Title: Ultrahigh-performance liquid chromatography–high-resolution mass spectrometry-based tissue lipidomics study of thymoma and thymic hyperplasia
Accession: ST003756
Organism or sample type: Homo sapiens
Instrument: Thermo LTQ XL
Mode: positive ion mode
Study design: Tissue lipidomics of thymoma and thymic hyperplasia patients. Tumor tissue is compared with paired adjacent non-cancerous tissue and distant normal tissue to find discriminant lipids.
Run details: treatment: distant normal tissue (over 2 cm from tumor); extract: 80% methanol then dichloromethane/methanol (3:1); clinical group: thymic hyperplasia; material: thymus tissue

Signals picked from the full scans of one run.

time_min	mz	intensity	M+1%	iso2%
5.78	430.381	6.3e5	22	2
5.78	445.368	6.1e5	26	2
5.80	429.375	3.9e5	-	-
5.82	760.515	4.0e5	29	4
5.83	544.457	2.2e5	23	2
5.83	572.489	2.0e5	23	-
5.83	121.122	1.8e5	-	-
5.85	740.524	1.1e5	-	-
5.86	718.584	1.1e5	-	-
5.88	744.556	4.7e5	33	-
5.90	806.573	2.7e6	49	22
5.90	1025.682	9.4e4	-	-
5.91	740.560	2.1e5	33	-
5.94	1024.680	2.0e5	-	-
5.98	102.127	5.4e5	-	-
5.98	832.587	3.0e5	36	8
5.98	764.559	1.1e5	-	-
6.04	510.488	2.0e5	18	-
6.07	121.122	1.9e5	-	-
6.10	102.127	4.6e5	-	-
6.15	703.578	3.2e7	44	11
6.15	766.575	1.6e5	41	8
6.17	706.540	1.5e6	-	-
6.17	725.556	2.5e5	33	6
6.21	707.541	4.7e5	-	-
6.21	703.536	8.8e4	41	-
6.23	703.633	9.2e4	-	-
6.23	703.529	8.9e4	41	-
6.26	536.504	3.2e5	-	-
6.27	703.544	1.4e5	44	11
6.27	764.523	1.3e5	-	-
6.27	703.618	9.2e4	46	-
6.29	703.608	2.0e5	42	-
6.29	703.553	1.7e5	48	9
6.35	782.609	1.3e5	54	16
6.35	782.538	1.2e5	-	-
6.36	729.592	8.1e5	-	-
6.36	785.578	3.6e5	9	-
6.38	782.573	2.4e7	49	-
6.38	102.127	3.0e5	-	-
6.41	748.528	1.5e5	36	8
6.42	730.595	3.3e5	15	4
6.44	722.512	8.6e4	-	-
6.47	732.556	4.2e6	44	8
6.47	782.549	1.5e5	52	-
6.48	808.587	5.9e6	51	11
6.54	790.573	1.2e5	43	-
6.62	758.637	1.4e5	45	-
6.63	835.603	1.5e5	26	-
6.63	758.489	1.0e5	-	-
6.66	758.607	4.0e5	-	-
6.66	780.550	1.5e5	44	-
6.66	758.503	1.3e5	-	-
6.66	724.529	9.7e4	-	-
6.66	758.481	8.8e4	51	-
6.68	834.600	3.4e5	-	-
6.69	758.573	6.1e7	46	12
6.69	837.545	8.5e4	-	-
6.71	700.573	1.3e5	41	10
6.75	758.471	8.8e4	-	-
6.77	758.518	1.6e5	45	-
6.77	759.544	1.5e5	-	-
6.77	787.593	1.4e5	15	-
6.80	784.586	1.2e7	48	-
6.80	836.543	2.1e5	-	-
6.80	758.652	1.0e5	36	18
6.81	740.525	8.1e5	36	5
6.81	759.606	1.8e5	-	-
6.81	758.527	1.4e5	-	-
6.86	759.542	1.5e5	30	-
6.86	759.610	9.0e4	33	-
6.93	904.594	4.9e6	51	11
6.93	705.592	3.4e6	41	6
6.93	786.592	1.3e6	-	-
6.93	766.540	4.1e5	40	8
6.93	100.512	2.8e5	-	-
6.93	758.531	1.8e5	-	-
6.93	100.623	1.4e5	-	-
6.96	759.553	1.3e5	-	-
7.06	748.531	1.2e6	35	4
7.11	717.592	8.0e5	34	-
7.11	720.555	6.1e5	31	6
7.12	766.576	5.8e6	49	-
7.15	716.525	1.1e6	35	5
7.18	121.122	2.2e5	-	-
7.21	774.543	1.5e5	47	-
7.25	792.591	1.1e6	41	7
7.26	102.127	3.2e5	-	-
7.29	716.559	3.8e5	27	-
7.31	742.543	9.1e5	34	4
7.31	813.547	2.9e5	18	-
7.31	880.590	1.1e5	46	-
7.32	746.572	4.0e5	33	-
7.32	796.585	3.9e5	37	7
7.32	762.528	1.3e5	38	-
7.34	610.185	1.7e6	58	38
7.37	812.545	7.9e5	-	-
7.37	838.559	1.7e5	-	-
7.38	429.406	6.7e5	21	2
7.38	102.127	3.3e5	-	-
7.47	102.127	3.3e5	-	-
7.49	745.584	1.6e5	-	-
7.50	742.577	1.6e7	47	-
7.52	102.127	3.1e5	-	-
7.55	794.608	2.1e6	44	7
7.58	788.546	2.5e6	45	8
7.61	121.122	2.1e5	-	-
7.64	768.592	4.5e6	47	-
7.64	742.610	8.7e4	-	-
7.69	772.587	1.1e6	38	7
7.70	724.531	7.8e6	46	10
7.73	834.603	1.0e6	41	-
7.73	742.547	1.4e5	-	-
7.75	810.603	1.6e6	47	8
7.79	102.127	2.7e5	-	-
7.82	750.546	3.6e6	47	9
7.82	680.482	2.7e6	43	7
7.82	708.514	9.5e5	42	7
7.84	102.127	2.8e5	-	-
7.84	663.454	2.7e5	34	7
7.87	744.591	4.1e6	40	7
7.87	836.616	1.5e5	-	-
7.94	770.607	2.1e6	42	5
7.94	102.127	3.2e5	4	-
7.99	385.351	3.6e5	-	-
8.04	538.520	1.7e6	35	3
8.04	776.558	1.7e5	39	9
8.13	734.608	9.8e4	37	21
8.14	700.530	7.5e6	44	9
8.17	734.572	2.7e7	45	11
8.19	731.610	5.5e6	44	6
8.19	814.559	3.1e5	37	-
8.20	734.549	1.7e5	44	11
8.20	734.599	1.7e5	46	-
8.20	734.539	1.3e5	60	-
8.26	726.546	2.0e6	42	-
8.26	793.556	8.7e4	18	-
8.27	760.558	1.9e5	50	13
8.29	761.624	1.0e5	-	-
8.30	760.588	3.5e7	47	12
8.30	792.553	1.7e5	-	-
8.30	734.549	1.1e5	-	-
8.35	763.594	4.8e5	-	-
8.38	810.603	1.8e7	51	14
8.38	760.549	1.4e5	-	-
8.38	734.604	1.3e5	-	-
8.41	757.625	6.8e5	-	-
8.41	761.615	1.1e5	27	-
8.41	810.567	1.1e5	55	-
8.45	836.617	6.2e5	-	-
8.45	760.617	2.3e5	-	-
8.45	761.562	9.5e4	23	-
8.48	728.552	9.9e4	18	-
8.54	837.619	2.7e5	-	-
8.57	758.627	2.0e5	-	-
8.57	809.652	9.8e4	-	-
8.63	634.541	1.4e5	34	-
8.63	794.605	1.4e5	44	-
8.63	756.592	1.3e5	43	-
8.67	537.536	5.9e5	23	3
8.76	786.640	2.4e5	50	-
8.76	786.565	1.9e5	45	-
8.76	786.681	1.0e5	54	16
8.78	121.122	2.4e5	-	-
8.79	786.604	4.1e7	49	13
8.79	808.581	1.1e5	55	-
8.82	786.554	1.2e5	-	-
8.84	738.545	3.1e5	36	7
8.87	840.574	2.6e5	44	-
8.91	719.543	3.3e5	14	3
8.96	718.541	1.0e6	-	-
8.96	786.571	2.7e5	47	12
8.97	786.555	1.0e5	55	-
8.99	768.557	6.0e6	47	10
8.99	786.629	2.8e5	47	13
9.00	786.571	1.6e5	-	-
9.02	794.567	1.4e5	53	15
9.14	733.623	2.9e5	28	8
9.23	102.127	3.3e5	-	-
9.27	718.577	2.5e6	42	7
9.32	776.561	6.4e5	33	-
9.32	714.545	2.6e5	33	7
9.33	102.127	3.1e5	-	-
9.35	684.205	1.1e6	62	35
9.35	836.616	1.5e5	50	8
9.36	749.589	1.2e5	-	-
9.38	794.607	6.9e5	37	-
9.39	752.561	1.3e6	42	-
9.41	744.590	4.0e6	47	-
9.42	748.586	3.7e5	-	-
9.42	745.618	1.6e5	40	9
9.44	812.618	3.9e6	50	10
9.45	790.562	3.8e6	46	-
9.47	744.561	3.8e6	45	8
9.53	792.566	3.0e5	-	-
9.57	774.603	6.1e5	38	7
9.67	720.592	1.7e6	41	-
9.73	722.598	1.0e5	14	-
9.77	102.127	3.7e5	-	-
9.87	746.608	2.5e6	44	7
